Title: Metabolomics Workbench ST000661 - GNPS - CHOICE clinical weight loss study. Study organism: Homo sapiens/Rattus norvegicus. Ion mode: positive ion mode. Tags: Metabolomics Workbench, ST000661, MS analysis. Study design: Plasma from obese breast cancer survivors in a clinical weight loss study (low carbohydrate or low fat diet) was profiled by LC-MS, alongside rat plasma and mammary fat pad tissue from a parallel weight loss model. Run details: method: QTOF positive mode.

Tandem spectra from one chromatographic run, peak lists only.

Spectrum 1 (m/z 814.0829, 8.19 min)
strong (>30%): 184.073

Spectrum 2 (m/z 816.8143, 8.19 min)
strong (>30%): 184.074 185.076
medium (5-30%): 798.689 814.114
weak (<5%): 125.000

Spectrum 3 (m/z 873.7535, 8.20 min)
strong (>30%): 815.699
medium (5-30%): 184.073 873.752

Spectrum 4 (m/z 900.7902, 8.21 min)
strong (>30%): 841.606 900.785
medium (5-30%): 184.074 717.613 878.703 897.821
weak (<5%): 695.636 829.717

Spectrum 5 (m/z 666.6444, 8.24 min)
strong (>30%): 648.628 666.642
medium (5-30%): 59.064 264.269 282.279 337.272 369.338 630.618 631.562
weak (<5%): 252.268 300.293 618.615

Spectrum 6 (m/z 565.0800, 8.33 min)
strong (>30%): 371.054
medium (5-30%): 195.036 329.008 565.081
weak (<5%): 310.998

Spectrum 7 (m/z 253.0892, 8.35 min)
strong (>30%): 59.065 116.969 195.036
medium (5-30%): 134.979 253.089

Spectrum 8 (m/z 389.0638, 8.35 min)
strong (>30%): 116.969 195.036
medium (5-30%): 371.053
weak (<5%): 134.979 389.064

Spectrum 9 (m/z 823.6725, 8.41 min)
strong (>30%): 629.624 640.597 764.589
medium (5-30%): 184.075 628.622

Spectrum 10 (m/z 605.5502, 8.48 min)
strong (>30%): 236.238 237.240 264.268 265.272 587.595 605.548
medium (5-30%): 250.253 251.256 252.269 254.250 282.279 283.281 575.592 603.693

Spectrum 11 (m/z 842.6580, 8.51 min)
strong (>30%): 195.036
medium (5-30%): 184.074 630.632 644.594 648.556 655.629 701.659 779.608
weak (<5%): 793.623

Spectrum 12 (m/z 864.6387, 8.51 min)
strong (>30%): 670.610
medium (5-30%): 217.019 864.634
